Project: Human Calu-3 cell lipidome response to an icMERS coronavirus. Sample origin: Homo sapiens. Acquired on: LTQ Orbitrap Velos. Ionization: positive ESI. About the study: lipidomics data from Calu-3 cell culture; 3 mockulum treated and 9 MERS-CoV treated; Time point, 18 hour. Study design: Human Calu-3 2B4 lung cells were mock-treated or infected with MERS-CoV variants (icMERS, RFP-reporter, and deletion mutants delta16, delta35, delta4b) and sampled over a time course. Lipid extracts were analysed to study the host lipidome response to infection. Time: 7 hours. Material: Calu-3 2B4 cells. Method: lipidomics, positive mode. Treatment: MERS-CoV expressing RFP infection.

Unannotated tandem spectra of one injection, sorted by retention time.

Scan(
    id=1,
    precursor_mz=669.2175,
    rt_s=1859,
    masses=[167.163,184.107,310.690,312.275,325.188,339.337,340.254,347.371,363.138,367.248,384.940,437.495,441.383,470.247,494.528,527.415,539.497,549.359,553.374,557.437,571.625,581.529,584.313,593.372,595.702,608.437,609.377,610.527,611.320,625.570,633.336,634.372,635.758,651.054,651.756,652.596],
    heights=[110,117,305,133,106,151,117,112,272,123,173,128,169,127,125,109,132,163,298,170,251,144,197,255,183,222,376,210,271,178,410,201,111,932,501,1000]
)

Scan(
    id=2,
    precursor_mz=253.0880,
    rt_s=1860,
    masses=[59.031,138.105,139.110,151.001,168.836,181.085,193.005,195.000,196.222,197.141,207.183,210.981,217.240,235.159,236.211],
    heights=[252,88,47,44,42,47,303,594,148,41,117,492,203,1000,216]
)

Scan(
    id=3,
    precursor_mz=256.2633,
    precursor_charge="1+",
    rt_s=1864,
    masses=[88.079,102.039,220.181,221.161,238.154,239.155],
    heights=[91,77,419,208,1000,336]
)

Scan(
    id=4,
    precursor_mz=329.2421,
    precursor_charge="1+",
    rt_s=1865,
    masses=[123.143,137.128,175.065,177.058,181.210,183.179,185.130,187.095,195.111,197.094,203.212,209.146,213.212,219.226,231.219,237.241,243.252,251.022,253.024,254.004,255.194,257.323,259.308,271.222,284.287,287.146,293.314,299.365,310.352,311.209,312.294],
    heights=[108,61,72,65,44,96,45,52,80,102,81,67,43,54,58,44,51,580,1000,53,249,46,79,46,40,48,68,102,226,728,156]
)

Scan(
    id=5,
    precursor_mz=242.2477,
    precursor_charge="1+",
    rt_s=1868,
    masses=[88.075,102.101,153.157,155.081,166.049,169.150,179.206,182.137,183.104,184.165,186.208,196.247,200.091,205.149,206.212,207.227,224.281,225.246],
    heights=[109,74,44,49,68,47,62,217,86,72,73,103,177,41,51,230,1000,619]
)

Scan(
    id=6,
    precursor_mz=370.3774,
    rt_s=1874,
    masses=[116.968,195.036,268.949,298.246,310.996,316.257,324.326,329.007,340.357,353.043],
    heights=[108,1000,57,66,56,45,41,72,175,44]
)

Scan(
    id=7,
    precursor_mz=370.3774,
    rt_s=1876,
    masses=[160.880,194.978,227.130,268.911,295.028,296.140,297.249,298.217,310.366,311.140,315.742,316.352,322.336,324.369,325.397,328.980,340.416,341.331,352.316,353.248,355.102],
    heights=[57,258,44,66,170,46,229,811,86,112,61,110,46,138,52,1000,717,40,969,453,82]
)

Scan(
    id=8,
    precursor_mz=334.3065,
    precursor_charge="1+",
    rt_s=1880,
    masses=[110.007,123.023,124.072,135.090,137.048,152.104,163.144,178.178,184.213,189.126,196.196,206.251,215.026,235.126,236.175,238.843,250.091,260.291,265.227,274.242,275.222,278.234,279.949,287.343,288.298,291.345,299.277,302.253,304.310,306.224,316.260,317.331,325.694],
    heights=[48,41,103,41,46,86,95,51,75,78,52,50,159,58,68,50,89,46,70,92,50,115,42,104,79,70,280,78,53,110,798,1000,40]
)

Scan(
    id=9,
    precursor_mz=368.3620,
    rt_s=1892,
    masses=[297.279,308.302,309.345,315.251,327.116,333.410,340.396,350.378,351.353],
    heights=[1000,55,43,235,43,60,260,943,683]
)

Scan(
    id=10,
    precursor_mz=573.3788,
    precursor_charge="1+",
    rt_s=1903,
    masses=[227.208,255.087,266.839,288.909,291.257,337.330,369.356,379.367,439.316,441.261,443.318,445.386,452.377,471.147,472.984,474.778,475.449,485.361,487.966,489.175,491.294,499.325,501.332,509.597,513.344,514.310,515.305,528.317,529.504,537.463,538.530,554.519,555.511,556.499,557.476,564.545],
    heights=[70,67,67,112,97,68,68,108,67,105,84,61,232,63,120,82,76,68,82,225,82,151,66,76,355,168,779,70,231,89,102,187,1000,492,88,64]
)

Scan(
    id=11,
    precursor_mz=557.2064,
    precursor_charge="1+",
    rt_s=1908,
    masses=[183.077,340.001,357.424,472.261,522.566,523.587,538.518,539.626,540.273],
    heights=[195,155,143,165,66,44,127,400,1000]
)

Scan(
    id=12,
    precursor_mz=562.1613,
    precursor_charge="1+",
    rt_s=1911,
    masses=[194.072,252.911,334.338,361.375,362.377,389.242,421.422,436.874,443.294,444.232,445.520,448.527,451.298,459.428,477.368,487.370,498.334,499.676,501.403,502.484,503.581,504.487,505.391,509.235,515.467,516.452,517.476,518.336,525.519,526.533,527.393,543.485,544.501,545.477,552.915,553.818],
    heights=[86,79,152,1000,118,65,68,53,64,59,44,133,63,44,72,48,46,68,296,375,176,94,75,43,121,289,428,69,47,55,80,729,897,343,79,64]
)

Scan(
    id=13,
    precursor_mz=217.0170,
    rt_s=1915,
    masses=[110.966,114.039,115.116,132.979,146.979,155.046,157.003,157.982,161.089,173.038,175.088,175.909,199.050,200.144],
    heights=[105,65,80,79,98,655,1000,90,68,592,157,201,669,101]
)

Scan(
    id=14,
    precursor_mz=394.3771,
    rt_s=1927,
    masses=[130.149,165.134,264.247,275.119,282.137,307.080,308.896,334.210,335.171,336.365,337.171,341.306,348.302,352.355,359.347,376.337,377.288,394.380],
    heights=[70,41,48,48,71,53,48,115,68,107,57,59,73,73,122,1000,547,200]
)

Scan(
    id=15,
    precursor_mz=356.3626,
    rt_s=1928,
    masses=[90.057,104.052,148.963,189.129,198.176,267.203,268.071,270.914,272.152,282.291,284.357,296.333,297.181,299.303,301.229,310.383,314.390,326.104,327.066,328.363,338.371,339.342,347.698],
    heights=[55,47,50,64,54,50,46,69,94,108,162,106,141,102,65,50,51,115,59,191,1000,270,53]
)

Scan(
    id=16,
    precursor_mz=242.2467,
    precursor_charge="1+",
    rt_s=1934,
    masses=[88.072,102.133,116.102,122.050,123.062,125.135,128.070,145.181,153.176,163.148,164.933,167.033,172.130,179.208,182.180,183.198,184.126,185.154,186.191,192.243,199.019,200.169,201.179,224.039,225.180,242.247],
    heights=[74,110,83,66,51,55,128,75,65,73,67,65,153,108,243,115,104,61,66,65,98,192,226,1000,823,50]
)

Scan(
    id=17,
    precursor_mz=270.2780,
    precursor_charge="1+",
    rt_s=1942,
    masses=[140.098,185.041,188.026,194.198,207.042,210.140,224.067,228.190,252.234,253.194,270.276],
    heights=[44,50,41,43,181,222,60,118,581,1000,410]
)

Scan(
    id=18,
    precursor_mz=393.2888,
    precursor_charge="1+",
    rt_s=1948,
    masses=[71.052,112.995,114.056,115.124,148.960,149.963,150.964,166.937,167.945,169.094,261.148,262.243,263.142,279.164,280.151,281.153,333.298,335.335,337.331,357.401,375.399,376.405],
    heights=[163,252,195,44,999,899,507,147,163,164,52,109,138,138,663,1000,65,147,42,79,429,103]
)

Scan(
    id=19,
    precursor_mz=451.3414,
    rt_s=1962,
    masses=[319.266,363.243,366.212,367.159,369.170,380.338,391.362,415.499,433.396,434.497],
    heights=[66,41,43,42,79,46,163,147,1000,206]
)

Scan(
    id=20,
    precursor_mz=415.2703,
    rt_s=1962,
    masses=[171.005,172.008,189.016,190.019,301.141,302.144,303.146,415.272],
    heights=[82,47,140,80,428,922,135,1000]
)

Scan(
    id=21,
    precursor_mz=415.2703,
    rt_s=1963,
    masses=[170.849,301.112,302.091,303.109,397.202],
    heights=[55,473,1000,224,95]
)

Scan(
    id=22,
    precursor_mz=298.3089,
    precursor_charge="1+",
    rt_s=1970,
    masses=[83.107,85.088,88.018,97.060,102.098,109.124,111.123,116.092,125.078,130.083,135.135,143.970,158.141,172.191,185.212,186.164,200.237,214.264,228.219,238.185,239.255,242.294,245.238,253.274,256.297,262.243,263.247,270.233,279.349,280.220,281.196,298.305],
    heights=[6,8,36,12,37,7,6,25,8,19,8,9,11,7,7,12,17,13,13,9,12,18,22,30,22,6,53,7,10,118,133,1000]
)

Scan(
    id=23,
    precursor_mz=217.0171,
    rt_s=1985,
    masses=[110.998,114.950,133.069,147.151,155.080,157.086,157.975,159.136,161.079,173.057,175.027,175.975,198.126,199.089,200.166],
    heights=[101,60,53,93,783,1000,129,79,134,653,131,50,79,877,93]
)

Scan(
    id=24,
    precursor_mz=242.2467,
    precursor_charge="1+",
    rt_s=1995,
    masses=[85.046,88.072,95.999,102.047,110.850,114.021,122.985,128.064,135.993,141.145,142.104,153.197,160.925,166.012,167.161,167.994,170.147,172.157,179.162,182.087,183.097,184.011,184.855,196.017,197.082,199.110,201.100,207.250,212.191,214.830,223.252,224.191,225.168,226.077],
    heights=[45,113,57,53,80,40,121,63,103,76,110,48,40,49,74,52,59,105,74,394,104,57,73,44,42,49,101,61,84,114,41,1000,921,59]
)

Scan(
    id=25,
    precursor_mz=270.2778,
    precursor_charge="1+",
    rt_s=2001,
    masses=[88.057,102.109,111.080,130.147,143.127,151.116,165.050,171.218,187.950,196.164,207.077,210.162,215.274,224.083,225.813,228.155,233.126,234.201,235.265,251.316,252.223,253.227],
    heights=[41,113,49,43,41,97,51,53,62,44,165,102,66,64,126,123,44,56,336,46,559,1000]
)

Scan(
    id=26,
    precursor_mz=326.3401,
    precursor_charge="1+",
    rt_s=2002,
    masses=[97.110,125.035,191.158,228.178,249.225,251.020,256.294,266.101,267.241,268.236,282.241,284.350,291.293,298.299,308.210,309.357],
    heights=[101,42,43,124,125,248,142,135,1000,61,50,133,58,51,500,154]
)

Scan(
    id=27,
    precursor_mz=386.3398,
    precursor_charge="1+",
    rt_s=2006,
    masses=[104.984,121.989,218.234,232.130,246.144,247.262,265.233,288.272,289.348,297.253,302.160,316.311,324.394,328.247,330.383,345.192,368.288,369.276,386.345],
    heights=[274,468,96,50,29,99,31,55,21,36,60,31,26,29,31,20,174,202,1000]
)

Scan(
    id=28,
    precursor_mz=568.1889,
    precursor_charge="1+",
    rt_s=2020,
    masses=[371.086,510.666,518.089,519.167,550.405,551.420],
    heights=[443,46,54,1000,102,120]
)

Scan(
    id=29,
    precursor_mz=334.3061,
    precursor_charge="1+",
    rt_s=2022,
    masses=[95.084,128.953,145.191,199.930,222.281,230.154,316.223,316.298,334.310],
    heights=[40,136,29,34,29,36,43,105,1000]
)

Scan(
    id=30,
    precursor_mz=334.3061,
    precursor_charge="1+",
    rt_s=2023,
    masses=[69.089,95.022,96.957,108.975,111.014,112.902,137.034,163.114,171.071,178.986,190.218,193.102,195.060,203.183,208.220,209.220,212.267,215.274,220.257,224.180,235.261,236.232,240.211,250.080,256.033,273.018,274.031,275.212,276.172,299.326,304.294,306.293,310.846,316.308,317.287,326.062],
    heights=[54,81,101,118,83,65,75,53,53,108,58,67,136,47,150,76,108,109,47,152,79,194,49,381,60,58,120,134,339,222,49,97,75,1000,768,96]
)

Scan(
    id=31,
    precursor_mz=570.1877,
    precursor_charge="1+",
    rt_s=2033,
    masses=[371.139,373.133,483.349,485.213,486.071,510.375,511.549,512.622,519.489,521.156,525.848,535.524,551.622,552.524,553.538,561.981],
    heights=[155,295,53,115,55,72,41,42,45,1000,45,61,118,134,418,64]
)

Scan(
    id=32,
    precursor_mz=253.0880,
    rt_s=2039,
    masses=[138.086,147.106,151.102,161.143,169.052,177.031,193.147,195.069,196.244,197.161,199.208,207.206,210.948,217.178,218.253,234.224,235.151,236.230],
    heights=[67,41,44,52,74,50,466,223,227,78,43,137,639,151,40,43,1000,209]
)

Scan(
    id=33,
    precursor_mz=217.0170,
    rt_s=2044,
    masses=[111.120,115.093,129.116,147.083,155.076,157.032,158.024,173.019,173.932,175.162,176.041,199.136],
    heights=[77,44,43,60,507,1000,96,537,50,165,98,663]
)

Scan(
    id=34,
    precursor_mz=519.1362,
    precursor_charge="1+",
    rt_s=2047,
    masses=[280.959,299.089,433.998,447.499,459.417,501.466,503.014,510.688],
    heights=[631,95,45,40,86,274,1000,50]
)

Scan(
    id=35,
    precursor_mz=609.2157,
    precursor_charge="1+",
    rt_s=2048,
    masses=[290.018,309.260,325.182,355.160,363.265,376.698,381.024,397.225,399.243,434.525,468.775,475.883,514.673,519.606,523.951,525.144,527.003,528.175,531.435,533.437,537.560,546.822,547.692,548.501,549.306,551.361,552.203,553.378,556.662,563.030,564.916,567.275,573.590,590.810,591.589,592.377],
    heights=[100,124,121,396,97,134,252,151,118,85,124,120,120,90,422,236,86,138,185,97,134,163,199,111,272,456,109,180,224,146,261,93,130,448,1000,851]
)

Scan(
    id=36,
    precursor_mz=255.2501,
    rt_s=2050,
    masses=[195.097,219.167,220.198,237.170,238.212],
    heights=[61,161,575,470,1000]
)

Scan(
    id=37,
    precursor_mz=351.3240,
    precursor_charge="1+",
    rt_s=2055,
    masses=[95.085,97.101,109.101,111.117,113.059,123.081,123.117,137.096,137.132,141.091,149.132,151.148,155.106,161.132,163.148,165.127,165.164,179.143,179.179,183.137,189.163,193.159,193.194,207.174,207.211,221.190,225.185,231.211,235.205,249.221,263.236,315.304,316.309,333.315,334.318,351.322],
    heights=[672,434,818,343,238,128,861,185,1000,217,145,488,152,139,169,315,284,197,384,674,147,165,164,265,144,226,182,156,136,281,139,229,210,603,204,599]
)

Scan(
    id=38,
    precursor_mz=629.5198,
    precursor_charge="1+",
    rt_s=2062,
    masses=[363.273,431.336,452.974,461.334,475.398,487.398,517.396,543.461,557.479,614.497,629.521],
    heights=[31,247,25,33,113,32,416,92,17,21,1000]
)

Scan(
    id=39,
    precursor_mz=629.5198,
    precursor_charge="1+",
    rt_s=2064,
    masses=[431.400,461.495,475.477,487.505,517.485,518.489,543.503],
    heights=[227,42,74,73,1000,142,151]
)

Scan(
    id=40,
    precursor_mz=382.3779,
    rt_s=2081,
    masses=[323.272,354.354,364.407,365.201,382.384],
    heights=[92,1000,326,54,119]
)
